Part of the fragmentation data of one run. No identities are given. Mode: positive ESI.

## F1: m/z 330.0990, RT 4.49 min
99.0439=386
136.0387=555
149.0617=999
171.0048=247
176.9591=294
178.9494=506
179.9679=325
188.9255=440
190.9199=268
196.9584=555
197.9773=562
219.0150=254
248.9198=582
254.9771=602
256.9591=433
256.9889=248
257.0245=301
257.9762=297
272.9847=759
275.0477=250
281.0809=238
285.2759=325
286.2842=285
303.0493=259
317.0594=600
326.0170=250
327.1682=238
330.0952=609

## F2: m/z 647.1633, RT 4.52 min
85.0288=37
86.0968=209
87.0988=17
169.0523=25
177.0573=73
183.1489=64
211.1454=139
265.1005=18
269.1332=19
311.1472=20
317.0662=36
324.2273=922
325.2314=229
326.2295=17
331.1001=555
331.1446=18
332.1036=37
333.1078=33
339.0500=50
405.1203=45
408.1392=20
409.2753=65
501.1192=27
643.2167=282
644.2245=122
645.2131=21
645.2376=18
647.1574=999

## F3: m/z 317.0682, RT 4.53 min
84.9620=37
86.0959=21
98.9759=21
149.0582=49
160.0496=27
162.9745=353
177.0544=86
180.9853=243
198.9938=87
213.1250=21
219.0169=24
239.0050=26
239.1250=34
240.9884=180
242.9857=28
251.0680=96
257.0165=29
258.9983=32
259.1333=24
269.0786=105
295.0573=56
303.0513=61
312.1477=247
313.1610=999
314.1647=184
314.1991=65
315.1696=252
317.0648=160

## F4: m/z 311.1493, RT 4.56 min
109.0303=18
141.0927=26
159.0454=48
160.0524=190
161.0596=59
181.0657=48
182.9984=19
201.0095=31
205.0643=65
221.0804=21
223.0763=283
224.0806=47
233.0602=116
234.0656=37
249.0560=36
251.0710=914
252.0738=161
269.0817=999
270.0835=177
271.0872=21
271.1533=37
277.0494=84
278.0522=19
295.0598=655
296.0636=135
303.0497=128
304.0485=52
311.1465=536

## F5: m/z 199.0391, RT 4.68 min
85.0659=79
128.9522=81
135.0443=110
158.0051=82
158.9620=151
159.9446=79
162.9750=341
163.0380=83
163.9998=90
165.0246=123
173.0086=454
174.0290=254
176.0492=87
177.0549=963
178.0543=139
178.1200=79
178.9447=99
179.1095=140
180.9827=171
194.0056=91
194.1185=333
195.0230=224
195.1019=94
195.1194=84
196.1306=121
196.9594=123
197.1170=203
199.0375=999

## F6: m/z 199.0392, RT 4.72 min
79.0216=139
106.9918=181
108.0519=117
128.9501=216
135.0409=108
143.0723=120
150.0896=230
158.0054=130
158.9604=173
162.9733=999
163.0399=137
173.0040=147
176.0132=112
176.9712=287
177.0772=116
177.9579=134
178.9527=144
178.9604=171
179.1064=245
180.9847=650
194.1192=695
194.9916=212
195.1017=170
195.1215=170
196.0940=124
196.1293=130
197.0824=273
197.1183=434

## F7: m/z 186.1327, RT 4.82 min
72.9376=93
79.0242=120
89.9380=87
97.9689=213
101.0018=213
103.0000=190
113.9632=196
116.0101=88
127.0952=317
130.9666=145
139.9636=113
141.9581=817
144.9903=179
145.1048=549
146.1068=131
149.9644=87
159.0061=145
159.9693=375
162.9755=220
163.0392=308
163.0765=103
163.1149=999
164.1162=91
165.0519=111
167.9781=136
180.9840=90
181.1235=198
186.1293=162

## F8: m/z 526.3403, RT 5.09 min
58.9728=24
80.9507=27
81.0348=34
95.0094=44
110.0999=29
128.1018=39
147.0453=341
148.0471=83
155.0733=29
163.0399=38
198.1788=78
203.0731=27
216.1919=62
216.2113=29
217.1972=32
287.0537=182
325.0460=55
327.1265=32
340.1291=24
360.1105=32
366.9891=63
373.1961=36
449.1080=239
450.1166=60
485.0289=40
485.0800=26
511.0544=27
526.3354=999

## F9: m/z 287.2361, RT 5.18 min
105.0698=21
107.0854=24
127.1115=51
165.1270=47
181.0863=267
182.0885=30
183.1389=87
184.1705=999
185.1731=134
207.0655=59
209.0493=30
209.0765=40
223.0600=49
223.0971=63
225.0746=72
226.0790=44
229.0484=47
240.1024=28
241.1097=73
242.9939=23
247.0587=191
261.0673=34
262.0571=49
263.0188=59
265.0784=52
281.0364=32
284.2938=24
285.1313=59

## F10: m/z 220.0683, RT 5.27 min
93.0696=41
111.0852=30
121.0621=31
121.1020=52
125.0594=41
134.9579=49
141.9614=31
157.0851=71
159.0086=38
163.0397=999
164.0440=119
167.1092=53
174.0262=65
178.9475=109
179.0720=73
180.9836=35
183.0321=46
183.1036=80
196.9567=97
198.0868=30
199.1327=75
207.0670=135
215.0870=83
215.1279=86
217.0165=30
217.0471=105
217.1021=178
220.0660=105

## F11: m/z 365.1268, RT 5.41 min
113.0269=121
123.0468=155
129.0534=100
134.9824=181
147.0414=163
165.0550=999
177.0550=167
181.0874=249
197.0803=317
198.0829=176
212.9971=118
221.0836=211
231.0172=102
239.0998=113
245.0704=125
263.0894=152
277.0388=171
285.0066=126
287.0701=149
287.0831=140
295.0502=237
302.1488=109
309.0528=133
313.0563=194
314.0680=101
315.0736=159
363.2276=115
365.1296=297

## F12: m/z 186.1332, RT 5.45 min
61.0118=74
72.9386=81
75.0257=76
84.9626=96
97.9683=113
101.0033=116
102.9999=80
113.9641=80
127.0932=358
131.9741=61
141.9582=337
143.0889=170
143.9560=54
144.9863=69
145.1049=583
146.1051=75
151.0747=124
159.9691=210
161.1004=239
162.9724=101
163.0387=103
163.1154=999
164.1166=190
181.0866=468
181.1235=155
183.0962=53
184.1197=77
186.1308=199

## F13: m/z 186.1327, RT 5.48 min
61.0111=128
75.0277=85
79.0220=58
84.9604=71
89.0420=59
97.9686=109
99.0625=82
101.0028=75
102.9980=133
113.9638=124
127.0934=380
128.0974=61
141.9586=271
143.0903=103
145.1044=562
146.1044=78
159.0072=60
159.9700=109
161.0968=95
162.9727=66
163.0395=152
163.1156=999
164.1165=127
167.9785=61
181.1253=122
183.1013=92
184.1247=55
186.1306=136

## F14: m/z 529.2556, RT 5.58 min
109.0668=18
145.0288=12
147.0440=23
153.0551=86
155.0741=25
163.0382=22
165.0547=121
222.1166=15
273.1120=13
276.1206=999
277.1254=189
278.1296=25
292.0839=54
303.1183=17
307.0842=12
308.0933=21
310.0977=61
311.1000=13
315.0876=17
328.1061=38
345.0556=13
347.1104=34
349.1241=38
384.1075=15
393.1173=16
395.1019=12
400.1289=56
448.1783=12

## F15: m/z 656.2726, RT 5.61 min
147.0438=81
151.0421=15
163.0379=191
181.0468=15
217.0486=43
218.0549=99
219.0607=23
233.0054=16
275.1236=14
276.1195=105
277.1016=22
278.1371=17
279.1556=20
282.1356=15
286.0576=14
307.1018=17
319.0755=14
329.0982=14
335.0277=16
349.1251=27
403.1375=999
404.1401=220
405.1345=48
409.1013=14
420.2685=14
470.1294=17
479.1365=25
515.0127=14

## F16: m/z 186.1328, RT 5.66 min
61.0121=83
72.9382=55
75.0278=94
79.0195=64
84.9581=77
93.0377=55
97.9679=63
99.0639=89
101.0035=104
102.9980=91
113.9655=62
114.9568=60
127.0949=422
141.9575=312
143.0918=57
145.1046=753
146.1070=94
147.1012=62
159.9694=145
161.1001=104
162.9745=74
163.0401=106
163.0681=68
163.1149=999
164.1173=101
169.0871=63
181.1267=181
186.1301=106

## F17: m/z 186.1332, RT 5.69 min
61.0122=70
77.0067=44
79.0222=75
97.9687=67
99.0632=64
101.0032=54
102.9990=97
107.0530=47
113.9646=88
114.9585=46
127.0941=340
128.0943=57
141.9590=347
143.0917=49
144.9884=81
145.1051=731
146.1055=54
147.1056=53
159.9696=131
161.0988=45
162.9754=65
163.0411=163
163.1147=999
164.1183=86
165.1172=83
166.9935=46
181.1265=129
186.1305=187

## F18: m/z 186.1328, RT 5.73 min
61.0119=51
75.0263=45
79.0216=68
89.0459=38
97.9694=42
97.9924=83
99.0617=76
101.0048=79
102.9984=89
107.0528=51
113.9641=119
127.0935=343
141.9583=285
143.0879=70
145.1044=535
146.1072=119
159.9683=190
161.1000=73
162.9761=50
163.0398=174
163.1154=999
164.1222=70
165.1136=49
167.9770=42
175.0369=53
180.9868=55
181.1282=102
186.1311=138

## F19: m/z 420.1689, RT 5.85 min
147.0586=19
154.9830=17
164.0895=19
179.0618=27
192.0660=576
193.0679=50
199.0205=24
208.0722=27
210.0777=495
211.0797=77
223.0618=84
224.0929=751
225.0953=62
226.0983=33
242.1031=576
243.1043=60
254.9465=22
287.1669=18
330.0952=20
343.1134=24
345.1274=44
346.1247=29
356.1113=156
357.1101=34
388.1388=314
389.1409=63
389.1839=19
420.1655=999

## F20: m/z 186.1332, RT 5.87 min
61.0114=47
72.9380=42
75.0267=77
79.0224=51
84.9607=38
89.0450=33
97.9699=30
99.0636=53
101.0022=39
109.1017=75
113.9650=97
127.0936=373
131.9765=29
141.9597=199
143.0913=37
145.1049=613
146.1060=99
159.9708=91
161.1015=49
162.9757=46
163.0366=50
163.1158=999
164.1163=149
165.1148=34
166.9958=30
180.9898=32
181.1263=134
186.1314=120

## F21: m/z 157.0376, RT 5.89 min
78.9969=12
79.0217=999
80.0260=32
81.0184=62
97.9683=12
106.9932=45
107.0221=12
109.0696=14
109.0981=13
113.0228=15
113.9419=15
113.9641=76
116.0046=118
116.9779=40
120.0436=13
125.0061=58
128.9503=17
129.0706=13
131.9741=29
137.0027=12
137.0558=22
141.9607=19
146.0071=42
147.0037=15
152.0718=13
153.0567=13
153.9684=11
155.0305=13

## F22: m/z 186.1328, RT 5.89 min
61.0103=33
75.0261=64
79.0202=69
84.9594=35
89.0413=43
93.0371=39
97.9678=63
99.0639=95
101.0043=67
102.9982=97
113.9635=96
127.0928=460
128.0943=53
141.9588=275
143.0882=43
145.1046=656
146.1069=103
159.0441=69
159.9701=101
161.1002=47
163.0408=89
163.1154=999
164.1196=120
165.1115=37
181.1272=96
183.1365=191
184.1413=50
186.1316=124

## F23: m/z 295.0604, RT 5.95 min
120.0810=341
134.9788=115
135.1158=122
162.9739=179
180.9827=210
188.0823=76
203.0279=96
211.0699=72
213.0237=81
219.0997=154
235.1248=90
239.2368=93
251.1705=82
251.1840=82
255.0675=834
256.0673=96
257.0699=117
257.2476=301
273.0727=366
274.0735=124
274.0794=159
275.1683=91
277.0430=112
277.1375=100
291.1584=222
292.1604=76
293.1356=88
295.0572=999

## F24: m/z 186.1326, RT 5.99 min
61.0101=60
75.0263=83
79.0220=53
84.9597=39
89.0418=49
93.0372=41
97.9705=58
99.0641=77
101.0051=45
102.9983=56
113.9640=52
123.0816=40
127.0936=329
128.0964=61
141.9585=260
143.0896=35
145.1046=693
146.1057=61
147.1026=35
159.9697=136
161.0991=53
162.9718=48
163.0409=83
163.1152=999
164.1140=151
165.1134=35
181.1253=155
186.1290=172

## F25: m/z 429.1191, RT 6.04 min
81.0331=44
101.0609=51
121.0616=53
165.0516=72
173.0834=44
175.0358=51
178.0345=54
187.0341=41
263.1372=47
273.0810=40
273.1594=65
282.0672=42
296.0600=40
304.0875=42
313.0862=40
325.6566=49
341.1290=51
351.1198=132
365.1724=40
366.0551=46
367.1195=55
383.1114=49
386.0998=38
415.2123=38
425.2248=88
427.1044=107
427.2859=47
429.1140=999

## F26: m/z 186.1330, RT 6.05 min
61.0128=59
75.0261=78
79.0210=99
89.0420=43
93.0368=45
97.9694=87
99.0632=39
101.0026=33
102.9987=47
107.0517=43
109.0998=35
113.9631=42
121.0693=35
127.0942=370
128.0941=39
135.0817=32
141.9581=197
143.0904=44
145.1051=707
146.1064=95
159.9694=74
162.9758=50
163.0398=64
163.1150=999
164.1162=97
165.1133=34
181.1255=136
186.1310=166

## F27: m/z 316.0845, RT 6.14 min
105.0336=608
105.0681=29
111.0430=30
133.0695=27
134.0611=50
136.0779=33
149.0596=107
155.0345=999
156.0424=52
162.9729=466
163.0036=29
168.1001=28
171.0694=30
177.0960=28
180.9850=367
182.9911=32
194.0513=42
198.9959=62
215.0698=54
227.0706=46
235.0970=37
240.9892=234
242.0803=43
245.0760=30
270.0823=44
291.1027=56
298.0681=123
313.1614=47

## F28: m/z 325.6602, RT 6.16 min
120.0791=30
123.0450=122
162.9773=99
168.1015=38
168.9201=30
180.9872=49
186.9294=47
219.0725=41
233.1510=36
242.9923=82
244.9584=32
246.9295=250
248.9267=40
249.0251=32
249.1465=34
267.2722=30
273.0849=36
275.1673=47
285.2773=97
307.2125=33
311.1879=33
321.0925=72
321.1398=52
321.1678=45
322.2013=42
323.1490=39
323.1854=33
325.6579=999

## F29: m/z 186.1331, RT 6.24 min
61.0124=33
75.0267=96
79.0228=95
89.0425=40
93.0380=29
97.9691=49
99.0623=68
102.9987=42
107.0542=31
113.9629=38
121.0680=32
127.0940=421
128.0954=44
129.0928=26
141.9590=195
145.1054=702
146.1060=117
147.1043=29
159.9702=96
161.0982=34
162.9723=59
163.0386=48
163.1152=999
164.1178=125
165.1115=42
167.9763=42
181.1254=111
186.1320=185

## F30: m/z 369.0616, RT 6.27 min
163.0385=506
176.0752=332
177.0549=187
195.0618=211
250.9699=191
287.0993=205
287.1226=181
291.0969=188
291.1605=425
292.1122=418
292.9640=204
293.1161=210
295.0617=179
301.1216=253
307.0986=340
317.0813=209
319.1093=232
323.0541=328
347.0757=330
348.1227=999
349.1318=247
365.1387=780
365.1686=546
365.1814=332
366.1357=191
366.1928=197
366.2068=183
367.2133=499

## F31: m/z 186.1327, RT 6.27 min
61.0121=70
75.0262=100
79.0222=29
89.0407=65
93.0372=41
97.9686=56
99.0631=24
101.0030=31
113.9615=29
127.0940=395
128.0960=37
135.0849=27
141.9584=202
145.1046=658
146.1077=70
147.1015=39
148.9801=24
155.0686=24
159.0053=36
159.9686=81
161.0992=31
163.0387=49
163.1156=999
164.1168=107
165.1153=48
180.9809=28
181.1255=99
186.1311=112

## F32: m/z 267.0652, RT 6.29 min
101.0037=59
105.0694=43
153.0545=47
173.1353=47
175.1470=46
178.0875=47
191.0232=51
204.9677=51
206.0826=86
219.0752=51
219.1433=70
223.0099=69
227.0713=365
228.0764=51
233.1547=181
234.1584=83
238.1024=113
245.0803=999
246.0846=219
247.0629=47
247.0705=67
247.0819=47
247.1337=79
251.1670=67
263.1200=46
265.1412=140
265.1761=48
267.0636=681

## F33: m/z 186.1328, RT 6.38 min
61.0106=69
75.0263=94
79.0222=63
89.0422=53
93.0383=40
97.9673=34
99.0625=88
101.0035=71
102.9985=45
113.9625=40
121.0679=58
127.0940=576
135.0841=41
141.9585=206
144.9885=35
145.1048=739
146.1061=98
147.1016=46
158.0506=42
159.0097=49
159.9695=93
163.0384=70
163.1153=999
164.1177=156
165.1103=54
180.9843=34
181.1257=165
186.1299=178

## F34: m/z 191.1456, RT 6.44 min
61.0111=63
75.0265=101
79.0212=67
89.0405=61
93.0385=59
97.0346=29
99.0625=70
107.0529=30
114.0894=39
117.0739=34
121.0674=37
127.0944=508
128.0965=79
129.0925=24
135.0824=28
145.1043=586
146.1054=103
147.1054=59
163.0389=87
163.1150=999
164.1169=210
165.1135=82
167.9739=26
173.1314=24
181.1254=136
182.1269=28
186.1316=128
188.0938=41

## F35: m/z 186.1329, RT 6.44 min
61.0113=61
75.0272=93
79.0217=71
84.9588=27
89.0418=40
93.0353=36
97.9669=40
99.0636=43
101.0032=34
103.0001=28
107.0518=44
127.0945=419
128.0954=54
141.9591=158
145.1041=688
146.1058=102
147.0998=30
147.1080=43
147.1146=27
159.9700=60
162.9750=47
163.0370=70
163.1153=999
164.1168=154
165.1133=41
181.1248=96
182.1284=30
186.1312=166

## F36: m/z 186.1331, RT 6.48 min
61.0114=64
75.0262=63
79.0215=47
84.9600=32
89.0413=52
99.0639=50
101.0025=35
102.9995=57
107.0507=37
113.9640=29
117.0733=24
127.0938=475
128.0976=58
141.9584=137
145.1042=711
146.1067=89
147.1012=48
148.9805=29
158.0528=37
159.9691=62
162.9736=24
163.0377=48
163.1147=999
164.1167=139
165.1107=46
181.1258=96
182.1304=25
186.1315=137

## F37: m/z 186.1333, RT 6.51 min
61.0106=80
75.0261=81
79.0221=65
89.0419=37
90.9483=21
93.0366=39
97.9688=49
99.0614=66
101.0025=24
102.9990=33
107.0519=37
113.9626=37
127.0935=431
128.0947=50
131.9753=24
141.9588=102
145.1043=576
146.1067=90
147.1041=35
158.0520=24
159.0066=29
159.9705=69
163.0406=30
163.1144=999
164.1165=122
165.1141=48
181.1259=138
186.1302=141

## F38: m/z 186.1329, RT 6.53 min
61.0115=81
75.0273=75
77.0060=40
79.0214=60
89.0414=69
90.9470=33
93.0375=39
95.0158=30
97.9693=44
99.0635=60
101.0021=26
102.9987=29
103.0578=28
107.0531=40
127.0935=476
128.0932=58
141.9592=115
145.1046=736
146.1065=81
147.0989=29
158.0530=30
159.9707=79
163.0380=38
163.1146=999
164.1165=137
165.1132=53
181.1253=141
186.1304=123

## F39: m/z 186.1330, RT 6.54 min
61.0108=40
75.0270=68
79.0216=64
89.0425=54
93.0373=35
95.0164=26
97.9692=36
99.0633=32
101.0024=24
102.9989=30
117.0746=38
121.0685=29
127.0934=401
128.0942=71
129.0889=27
141.9588=163
145.1038=713
146.1062=83
147.1036=45
159.9693=78
161.0997=33
162.9738=36
163.0382=45
163.1146=999
164.1153=154
165.1139=54
181.1257=130
186.1307=206

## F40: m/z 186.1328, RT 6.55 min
61.0116=62
75.0255=82
77.0071=39
79.0212=53
89.0415=56
93.0372=50
97.9691=39
99.0646=44
101.0044=34
103.0001=28
113.9641=28
121.0669=34
127.0930=382
128.0956=49
141.9581=144
143.0865=32
145.1041=771
146.1070=106
147.1051=32
159.9688=82
161.1013=30
163.0382=42
163.1145=999
164.1175=173
165.1097=44
180.9845=32
181.1255=135
186.1314=214

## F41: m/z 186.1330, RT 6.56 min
61.0108=32
75.0246=55
79.0213=60
89.0412=33
93.0364=29
99.0618=47
101.0035=25
103.0562=26
107.0526=29
113.9617=53
117.0764=23
121.0670=24
127.0933=340
128.0972=22
135.0810=24
141.9586=107
145.1042=732
146.1073=82
158.0525=34
159.9688=47
162.9763=29
163.0368=26
163.1146=999
164.1168=100
165.1107=45
181.0862=21
181.1255=117
186.1307=142

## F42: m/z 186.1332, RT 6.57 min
61.0108=48
75.0260=67
79.0205=58
89.0405=71
93.0361=35
97.9691=52
99.0617=36
101.0035=41
103.0009=32
107.0537=30
113.9631=50
127.0934=388
128.0956=51
141.9588=125
143.0888=22
145.1040=685
146.1075=87
147.1004=35
158.0508=24
159.9686=62
161.0982=41
163.0407=31
163.0774=24
163.1147=999
164.1166=123
165.1120=49
181.1241=113
186.1302=178

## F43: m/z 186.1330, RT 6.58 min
61.0114=55
75.0264=46
79.0207=74
84.9595=24
89.0414=41
93.0386=30
99.0631=51
101.0023=21
102.9989=44
107.0510=51
113.9634=37
121.0689=32
127.0929=417
128.0967=28
135.0826=24
141.9576=99
145.1042=664
146.1066=76
147.1061=28
158.0504=32
159.9686=39
162.9747=25
163.0374=35
163.1145=999
164.1166=144
165.1181=45
181.1263=115
186.1307=224

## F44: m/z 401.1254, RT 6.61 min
165.0546=31
165.0915=36
183.1029=34
199.0717=26
201.0170=150
202.0204=30
203.0329=172
227.0689=65
239.0707=25
241.0838=115
253.0819=58
269.0803=521
270.0819=127
271.0964=119
272.0980=31
283.0963=62
287.0900=49
299.0892=72
300.0942=24
325.1088=57
327.0848=999
328.0895=207
335.1979=23
363.1919=30
367.1155=50
369.0948=153
383.1107=39
399.2152=323

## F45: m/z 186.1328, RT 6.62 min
61.0122=36
75.0263=77
77.0043=32
79.0215=52
89.0435=44
93.0371=35
97.9688=22
99.0615=59
101.0030=24
103.0572=21
107.0520=37
113.9633=23
127.0940=417
128.0934=22
129.0952=19
131.0491=28
141.9579=133
145.1039=641
146.1075=77
147.1007=32
159.9695=56
163.0398=69
163.1145=999
164.1160=121
165.1129=49
177.0476=25
181.1244=96
186.1297=133

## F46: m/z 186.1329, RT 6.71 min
61.0115=51
75.0259=92
79.0216=33
89.0414=37
93.0352=30
97.9691=32
99.0617=47
102.9981=46
107.0528=34
113.9619=36
116.0058=22
127.0930=364
128.0958=54
141.9584=159
143.0871=23
145.1040=671
146.1044=78
147.1003=54
159.9695=67
161.0988=19
162.9717=28
163.0398=37
163.1145=999
164.1171=121
165.1102=38
181.1250=123
182.1269=36
186.1301=142

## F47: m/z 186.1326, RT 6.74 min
75.0258=43
79.0210=97
89.0420=46
93.0364=37
97.9686=50
99.0633=68
101.0032=35
102.9984=78
107.0508=50
113.9617=77
127.0936=418
128.0942=60
131.9757=50
141.9571=234
142.9583=39
143.0895=43
145.1041=743
146.1047=80
155.9778=35
159.9688=157
162.9720=53
163.1147=999
164.1188=114
165.1102=63
180.9833=67
181.0529=44
181.1232=124
186.1304=137

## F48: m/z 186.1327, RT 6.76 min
61.0099=44
72.9366=52
75.0251=73
79.0219=50
97.9683=63
99.0621=46
101.0012=46
102.9980=137
113.9629=80
116.9730=41
127.0939=376
131.9705=57
141.9576=348
145.1038=670
146.1051=91
149.9642=45
159.9680=190
162.9737=105
163.0377=117
163.1144=999
164.0381=42
164.1136=92
165.1144=56
180.9829=60
181.0515=71
181.1247=175
182.1266=41
186.1329=150

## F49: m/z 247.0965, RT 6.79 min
79.0224=56
84.9566=75
90.9787=65
101.0004=75
124.0865=80
134.9801=68
145.0359=55
151.0742=999
152.0783=90
162.9749=341
164.9701=85
168.9168=517
170.9137=282
180.0338=62
180.9832=122
184.9743=118
186.9285=439
188.9247=176
193.0841=599
209.1128=58
225.1116=69
243.0848=131
243.1192=147
244.2068=164
245.0852=239
245.1316=58
245.1418=81
245.1533=84

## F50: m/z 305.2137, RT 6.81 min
95.0863=27
97.0646=46
111.0800=608
119.0838=35
121.1015=30
123.0797=103
137.0952=78
147.1172=39
149.0947=101
152.9442=59
159.1170=105
170.9546=67
188.9666=26
197.1311=37
211.1502=23
225.1655=23
227.1758=22
229.1594=28
230.9586=62
231.1721=27
241.1935=43
248.9695=32
251.1787=34
259.2029=27
269.1888=293
270.1908=50
287.1992=999
288.2021=198

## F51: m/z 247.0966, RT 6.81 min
124.0845=129
151.0756=685
151.1078=83
162.9702=195
164.9749=89
168.9177=862
170.9126=176
175.0485=73
184.9396=82
186.9260=999
188.9231=595
193.0858=428
206.9343=95
209.9433=134
210.0465=99
211.0881=94
213.1037=88
215.1410=98
220.0295=89
220.0928=404
222.1236=147
242.1377=92
242.9837=82
243.1263=95
244.1344=74
244.2037=149
245.0845=331
245.1287=91

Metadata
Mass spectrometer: Maxis II HD Bruker q-TOF
Study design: A spectral library dataset of NIH natural products plate 15 acquired with different MS/MS precursor filtering (isolation) windows from 0.5 to 10 Da. The design tests how window width affects acquisition; blanks are included.
Run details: material: NIH natural products library plate 15; method: filtering window 10 Da
Title: Filtering window from 0.5 to 10 Da - NIH natural products plate 15
